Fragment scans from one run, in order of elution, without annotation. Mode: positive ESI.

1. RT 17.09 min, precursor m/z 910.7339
780.552:3 486.293:4 427.452:4 426.451:97 425.448:100 189.111:8 187.224:2 171.103:13 149.095:6 147.079:3 134.106:10 133.101:43 129.092:4 111.079:3 85.065:2 57.071:2

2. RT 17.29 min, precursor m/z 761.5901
761.593:10 185.077:15 184.121:3 184.074:100 86.098:4 60.080:3

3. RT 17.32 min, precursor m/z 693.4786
693.477:100 674.363:1 668.240:2 607.392:1 595.328:3 573.790:1 564.465:2 502.328:1 498.685:1 497.382:2 480.920:1 459.253:1 444.088:1 289.097:1 226.955:1 193.048:1 185.070:2 184.073:14 112.120:2 104.106:2 87.044:1 57.069:2

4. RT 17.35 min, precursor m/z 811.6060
811.602:16 186.084:2 185.078:11 184.074:100 146.980:3 109.098:3 86.097:3 73.067:2

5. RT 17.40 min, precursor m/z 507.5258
507.525:100 491.328:2 482.323:2 416.219:2 403.306:2 378.191:5 360.181:1 293.176:1 268.301:21 250.979:1 214.252:28 184.074:3 177.095:1 139.143:1 90.062:3 86.094:1 83.086:1 81.069:3 71.087:4 69.068:2 60.081:6 57.068:1

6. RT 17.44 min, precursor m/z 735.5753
735.577:13 185.077:18 184.129:4 184.074:100

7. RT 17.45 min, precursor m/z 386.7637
296.263:4 296.198:12 295.260:4 295.197:100 293.172:2 267.159:2 222.021:3 163.017:7 162.952:3 136.999:6 86.095:13 57.071:9

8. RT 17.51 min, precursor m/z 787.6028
787.604:11 627.341:2 478.333:4 185.077:13 184.074:100 86.097:5

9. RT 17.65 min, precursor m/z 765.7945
625.524:3 551.500:2 509.301:2 504.344:4 479.347:2 478.328:11 398.418:6 397.417:86 370.387:11 369.385:100 186.222:6 185.078:2 184.073:6 156.136:2 130.159:4 105.068:2 86.097:5

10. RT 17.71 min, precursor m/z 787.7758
572.474:2 504.350:3 502.331:2 478.331:2 420.404:5 419.399:100 392.371:4 391.366:69 185.076:16 184.074:89 104.111:3 91.052:4 86.098:4 60.081:2

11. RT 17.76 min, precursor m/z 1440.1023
1440.103:85 1381.095:2 889.590:3 757.536:2 748.584:2 735.570:8 734.568:52 707.536:10 706.539:45 184.074:100 125.000:3 60.079:6

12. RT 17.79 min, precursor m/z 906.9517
816.355:6 679.425:5 538.545:5 511.545:18 510.544:81 509.542:58 455.479:7 454.482:77 453.480:93 419.390:7 399.433:6 398.419:100 397.416:86 325.001:12 283.021:14 264.273:9 186.231:9 146.981:5 115.076:17 104.106:7 89.057:7 72.087:7

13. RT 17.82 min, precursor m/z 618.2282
618.228:100 613.344:12 595.394:5 559.334:7 527.278:5 514.925:4 510.016:3 509.191:4 503.321:2 498.198:9 479.338:7 478.327:4 434.796:2 305.222:4 287.236:5 202.139:16 149.134:5 133.087:3 99.043:3 89.057:6 71.051:2 61.008:3

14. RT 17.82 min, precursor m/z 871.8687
861.071:2 856.831:2 832.487:3 816.507:2 575.510:2 540.260:2 528.158:2 503.492:2 487.232:3 478.321:4 476.461:10 475.460:89 420.398:10 419.398:100 324.261:2 255.187:3 223.148:3 104.104:4 86.097:2

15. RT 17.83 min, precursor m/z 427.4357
427.433:100 413.400:1 412.261:1 411.758:3 411.161:1 409.387:1 396.857:1 395.406:20 395.114:2 381.230:3 353.322:1 340.353:1 339.895:1 339.341:13 173.099:2 113.072:1

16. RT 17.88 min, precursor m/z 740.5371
740.536:100 738.407:1 734.750:3 733.314:4 731.718:2 730.528:2 725.387:1 718.431:1 709.484:2 681.486:3 647.826:1 637.888:1 600.512:3 599.505:8 541.811:3 479.320:1 378.155:1 355.233:1

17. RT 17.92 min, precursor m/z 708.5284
693.446:4 663.453:21 658.634:3 607.391:28 576.502:3 556.036:2 551.515:3 551.331:10 479.329:3 478.329:5 467.369:4 397.416:6 324.035:2 313.320:9 187.222:3 187.082:6 186.073:6 185.076:33 184.074:100 140.068:4 126.004:3 86.095:5

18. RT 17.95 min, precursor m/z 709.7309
677.479:4 665.459:6 664.457:8 608.397:5 539.194:6 480.326:5 478.326:7 473.276:4 458.263:6 398.418:9 397.417:100 397.376:4 314.322:5 313.322:91 273.150:5 186.079:5 185.077:6 184.074:20 158.190:10 109.100:4 57.071:9 56.049:5

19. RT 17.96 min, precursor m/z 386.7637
296.197:14 295.195:100 294.182:3 293.179:6 274.999:3 181.023:2 163.014:4 162.950:2 125.001:4 116.055:3 86.097:21 71.076:3 59.047:2 58.076:4

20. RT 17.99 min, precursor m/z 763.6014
763.602:100 745.827:1 733.552:1 731.879:1 728.510:3 681.392:1 623.514:1 579.396:5 536.236:2 397.413:2 263.954:1 184.073:7 125.001:2

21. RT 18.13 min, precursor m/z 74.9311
74.931:100 65.976:5 61.029:2 60.474:8 56.939:1

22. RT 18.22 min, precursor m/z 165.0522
165.051:55 151.033:4 147.040:6 142.957:3 142.921:5 133.031:7 132.959:100 132.902:11 119.056:3 102.940:7 101.008:3 100.933:4 88.967:6 86.954:2 84.962:3

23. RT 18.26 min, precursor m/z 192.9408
192.938:12 161.017:56 160.987:13 160.937:5 156.970:10 150.113:12 148.943:7 148.926:12 146.935:10 141.954:16 133.022:11 131.008:43 129.965:7 128.966:7 127.950:7 112.970:11 105.010:13 104.991:18 103.011:14 102.968:12 84.960:100 72.985:6

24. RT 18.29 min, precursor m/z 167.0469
167.047:69 150.933:5 148.999:4 147.040:4 144.988:4 137.040:3 135.021:10 134.958:100 134.889:5 132.942:2 116.988:7 90.971:5 88.951:4 84.959:5

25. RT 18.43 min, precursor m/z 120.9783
120.976:33 105.046:13 105.026:3 104.933:5 102.978:14 93.014:17 92.981:4 92.945:4 91.034:9 90.993:5 89.017:10 88.954:100 86.953:11 75.005:4 72.937:12

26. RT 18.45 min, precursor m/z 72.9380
72.937:100 59.466:12 55.938:7 55.074:3 55.053:37

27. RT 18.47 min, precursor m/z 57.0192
55.053:100

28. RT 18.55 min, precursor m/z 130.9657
130.964:44 121.990:8 114.968:4 102.995:4 100.936:3 98.955:5 86.973:10 86.952:7 84.960:100 58.065:4

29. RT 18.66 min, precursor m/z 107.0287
107.028:100 97.956:8 93.012:8 89.019:11 77.018:17 75.002:9 74.932:8 59.008:5

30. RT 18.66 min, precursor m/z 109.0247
92.992:4 84.960:18 79.012:97 78.984:23 77.876:3 76.997:100 76.927:51 68.057:9 64.997:28 59.008:35 56.991:12

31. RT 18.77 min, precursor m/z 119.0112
119.011:32 116.932:4 102.955:6 101.008:100 90.991:12 90.975:2 90.948:10 90.939:5 90.904:13 88.950:4 86.959:44 84.960:19 73.064:6 68.982:9 62.981:10

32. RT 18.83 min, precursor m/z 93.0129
93.013:100 90.997:7 85.997:1 85.963:11 84.959:8 75.876:1 75.004:12 74.929:1 69.004:1 62.990:3 60.987:11 60.951:1

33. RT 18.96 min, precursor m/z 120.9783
105.937:4 103.035:4 103.007:28 102.970:100 93.012:23 92.969:3 92.901:6 90.946:4 89.018:5 88.966:41 88.953:97 84.960:75 75.001:5 72.940:4 70.979:3 61.036:6

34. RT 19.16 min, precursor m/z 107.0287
107.028:100 98.010:1 97.983:6 97.964:9 93.013:4 89.019:6 88.953:15 78.995:2 78.983:4 77.016:10 75.002:9 74.930:3

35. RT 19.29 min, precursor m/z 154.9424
154.942:25 145.959:2 137.017:8 136.984:8 136.953:20 136.932:100 131.961:3 127.940:13 126.948:3 125.847:2 124.966:8 123.004:97 122.929:30 122.891:3 119.018:2 109.024:3 94.942:2 90.903:8 86.973:5 84.956:3 75.004:6

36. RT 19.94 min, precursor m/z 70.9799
71.206:1 71.081:2 71.049:100 71.028:2 70.980:18 70.505:12

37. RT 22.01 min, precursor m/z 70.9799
70.980:100 68.982:9

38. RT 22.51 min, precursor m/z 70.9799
71.344:1 71.094:2 71.049:100 71.013:1 70.980:26

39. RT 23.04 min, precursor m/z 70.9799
71.313:1 71.085:3 71.049:100 70.980:26

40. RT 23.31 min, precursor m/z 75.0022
75.003:100 66.224:7 63.738:9 57.034:7

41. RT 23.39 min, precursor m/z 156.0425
156.043:44 137.903:24 128.961:62 124.924:7 120.952:88 119.934:24 118.026:42 112.050:46 106.955:9 94.959:5 90.017:5 89.967:74 84.961:7 78.985:100

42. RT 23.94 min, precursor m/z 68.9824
68.981:78 60.005:4 59.970:100 56.961:20

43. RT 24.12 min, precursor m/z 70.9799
70.980:100 57.430:2

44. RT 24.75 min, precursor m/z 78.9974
78.997:100 76.995:5 70.000:2 68.802:2 62.403:1 61.128:1 61.038:2 60.986:22 60.948:3

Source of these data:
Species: Mus musculus
MS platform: 6545 Q-TOF LC/MS
Preparation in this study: BALF extracted with chloroform-methanol-water (1:3:1); Agilent 6545 Q-TOF, Poroshell 120 SB-C18 reversed-phase column, positive ESI mode, MS1 threshold 1E4, MS2 1E3.
Material: bronchoalveolar lavage fluid
Treatment: ARDS, engineered EVs (IL10)
Extract: chloroform-methanol-water (1:3:1)
Health: ARDS
Latitude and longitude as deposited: 40.00 N, 83.02 W
Study: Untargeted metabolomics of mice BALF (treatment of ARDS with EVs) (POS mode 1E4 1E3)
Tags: BALF, Mouse, ARDS, lung inflammation, Extracellular vesicles
